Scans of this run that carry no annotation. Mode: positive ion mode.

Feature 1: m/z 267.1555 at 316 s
strong (>30%): 267.158
medium (5-30%): 100.119 113.099 185.002 191.100 193.115 231.209 238.194 248.182 249.152 251.157
weak (<5%): 185.102 265.260

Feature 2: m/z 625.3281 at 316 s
strong (>30%): 190.093 212.073 225.114 281.166 295.230 307.164 336.219 337.100 381.145 607.370 623.325 625.336
medium (5-30%): 187.138 293.185 303.089 311.113 337.186 365.089 373.135 381.117 422.324 495.319

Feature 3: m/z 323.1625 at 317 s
strong (>30%): 323.163
medium (5-30%): 95.081 105.070 133.059 151.081 158.104 161.063 169.106 173.080 176.087 189.076 189.095 203.060 215.113 223.093 225.137 235.117 251.092 256.117 307.226 321.117 321.200

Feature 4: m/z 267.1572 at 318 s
strong (>30%): 267.157
medium (5-30%): 105.065 155.075 167.144 177.147 183.096 205.125 207.132 214.072 233.166 249.152 249.208 251.031 251.208 260.008 265.140 265.162
weak (<5%): 243.057 249.249

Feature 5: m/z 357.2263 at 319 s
strong (>30%): 163.053 163.077 179.071 355.273
medium (5-30%): 121.027 149.062 149.101 156.979 161.133 175.082 179.139 183.168 198.148 217.175 251.233 261.064 287.137 291.225 298.235 339.203 355.156 355.188

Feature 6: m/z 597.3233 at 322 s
strong (>30%): 337.100 595.313
medium (5-30%): 99.040 151.112 165.055 165.091 172.127 235.143 253.151 265.133 278.230 283.139 309.199 310.247 330.253 337.247 363.237 367.225 375.192 407.158 595.182 595.227

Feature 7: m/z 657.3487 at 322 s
strong (>30%): 189.115 227.050 227.128 331.130 335.212 337.091 338.126 339.111 340.092 345.161 397.219 401.340 415.237 416.248 469.247 470.250 639.333 640.343 654.362 655.391
medium (5-30%): 149.134 469.107

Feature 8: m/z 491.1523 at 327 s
strong (>30%): 105.032 149.059 334.097 371.061 475.106
medium (5-30%): 160.990 178.982 179.001 215.008 217.103 267.034 285.055 355.190 372.080 372.104 389.093 473.307 475.025 476.077 476.103 476.128 489.302

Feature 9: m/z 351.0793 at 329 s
strong (>30%): 187.144 351.079
medium (5-30%): 102.046 105.017 135.073 149.055 151.097 157.100 177.162 215.029 235.157 243.207 250.129 252.127 256.052 261.208 267.160 273.153 310.212 332.219 349.187 349.226

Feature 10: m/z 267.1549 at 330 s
strong (>30%): 267.152
medium (5-30%): 133.076 149.127 191.097 221.130 225.152 227.067 233.186 249.159 251.203

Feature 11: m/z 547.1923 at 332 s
strong (>30%): 337.102
medium (5-30%): 233.079 337.234 338.107 545.328
weak (<5%): 85.032 197.120 205.099 229.141 234.076 249.152 290.166 295.245 303.025 309.190 375.234 505.270 527.286 544.338 545.127 545.199 545.250

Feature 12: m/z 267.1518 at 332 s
strong (>30%): 141.089 166.134 215.172 223.126 246.974 249.115 249.147 249.175 251.200

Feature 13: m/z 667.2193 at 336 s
strong (>30%): 337.103
medium (5-30%): 338.103 351.192 353.098 355.207 357.137 373.212
weak (<5%): 211.104 284.124 337.243 339.116 339.238 339.273 340.242 353.166 353.206 354.085 355.276 365.236 647.407 665.285 665.353

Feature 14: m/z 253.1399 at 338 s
strong (>30%): 253.139
medium (5-30%): 95.048 99.113 133.096 137.102 137.135 149.063 154.134 155.060 181.148 219.190 227.185 236.112 237.230

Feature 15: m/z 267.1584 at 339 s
strong (>30%): 267.155
medium (5-30%): 135.079 182.012 191.144 231.123 251.197
weak (<5%): 198.248

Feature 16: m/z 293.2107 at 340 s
strong (>30%): 101.018 109.093 111.044 155.107 161.107 163.117 177.125 181.069 213.143 215.179 242.111 291.095 291.175
medium (5-30%): 125.056 167.134 175.095 193.137 215.134 247.108 249.223 275.187 291.249

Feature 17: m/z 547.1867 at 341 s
strong (>30%): 337.103
medium (5-30%): 149.057 233.077 338.109 545.354
weak (<5%): 199.109 229.064 229.127 239.164 243.177 254.159 255.233 261.182 279.191 302.283 321.215 331.189 332.225 353.072 390.193 419.207 470.145

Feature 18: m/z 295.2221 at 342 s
strong (>30%): 279.236 293.205 295.222
medium (5-30%): 137.115 147.114 148.905 161.132 167.109 183.136 184.077 193.144 195.114 195.139 248.060 249.226 271.073 276.194 277.179 277.219 279.133 279.196 293.106

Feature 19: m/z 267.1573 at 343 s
strong (>30%): 249.143 251.200 267.155
medium (5-30%): 99.074 111.081 125.099 153.128 155.088 167.101 179.139 181.127 184.142 207.099 223.203 231.210 245.030 249.171 253.116

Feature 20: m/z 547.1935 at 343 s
strong (>30%): 337.103
medium (5-30%): 233.080 338.096 545.334
weak (<5%): 121.068 234.090 245.154 249.146 255.238 267.051 279.164 298.138 335.204 337.241 339.082 343.230 383.197 512.406 544.315 545.224 545.290 545.375

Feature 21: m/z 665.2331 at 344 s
strong (>30%): 337.104 351.119
medium (5-30%): 338.101 352.122 353.121 365.139
weak (<5%): 173.132 233.154 273.153 333.212 336.988 337.236 337.923 339.118 351.021 352.075 353.076 353.200 367.223 663.338 663.416 663.458

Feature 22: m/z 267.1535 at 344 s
strong (>30%): 92.058 99.042 167.113 191.187 194.168 248.196 249.233 250.217 251.212
medium (5-30%): 221.146 265.249

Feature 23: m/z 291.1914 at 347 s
strong (>30%): 291.188
medium (5-30%): 113.134 123.114 165.090 166.095 173.117 180.108 181.090 186.098 193.115 233.068 237.151 242.243 247.174 249.139 269.137 273.190 275.134 289.128 289.206
weak (<5%): 205.156

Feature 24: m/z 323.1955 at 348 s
strong (>30%): 136.997 155.010 211.071 249.123 267.129 323.191
medium (5-30%): 95.089 109.103 121.098 143.049 181.152 193.057 193.091 205.109 211.035 244.058 294.219 305.199 307.190 307.265 321.164 321.206

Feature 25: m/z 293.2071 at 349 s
strong (>30%): 293.206
medium (5-30%): 93.047 97.062 111.068 125.095 135.062 166.098 187.094 195.130 253.012 259.215 265.208 274.227 275.205 277.205 290.343 291.143 291.174 291.198
weak (<5%): 137.131 189.096 193.102

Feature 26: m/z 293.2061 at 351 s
strong (>30%): 293.205
medium (5-30%): 95.054 108.088 136.076 163.144 164.116 166.129 169.098 176.073 179.147 181.132 201.160 209.116 247.204 248.180 252.137 259.196 271.026 274.222 275.202 277.208 291.191

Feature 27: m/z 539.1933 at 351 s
strong (>30%): 539.197
medium (5-30%): 111.084 137.073 183.071 189.094 231.120 233.117 235.191 241.117 250.904 261.114 279.232 306.179 333.251 337.093 338.087 421.146 462.376 492.300 493.261 519.385 537.338

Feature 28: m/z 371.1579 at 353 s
strong (>30%): 175.150 211.120 229.113 239.053 243.200 277.171 329.213 333.298 335.100 335.202 335.238 353.264 369.171
medium (5-30%): 91.054 109.102 297.136 326.188 328.197 336.254 346.202 347.143 369.269

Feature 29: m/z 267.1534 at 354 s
strong (>30%): 267.153
medium (5-30%): 95.087 125.124 147.090 155.108 156.092 164.142 179.175 207.197 208.188 221.030 227.221 231.215 234.925 249.136 249.220 249.828

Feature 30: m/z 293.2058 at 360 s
strong (>30%): 293.204
medium (5-30%): 109.093 135.085 136.075 151.079 169.116 179.108 195.090 199.157 226.947 237.760 259.167 275.149 277.191 277.213 278.117 291.199
weak (<5%): 157.099 165.096 177.130 241.203 276.200

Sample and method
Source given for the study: environmental samples
Mass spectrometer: maXis
Study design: Soil swabs were collected near human cadavers placed outdoors at three facilities across four seasons to follow metabolite changes during decomposition. Blank swabs and solvent blanks were included.
Method: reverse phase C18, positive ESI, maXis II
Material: soil swab near human cadaver
Treatment: cadaver decomposition
Setting: semi-arid steppe facility
Title: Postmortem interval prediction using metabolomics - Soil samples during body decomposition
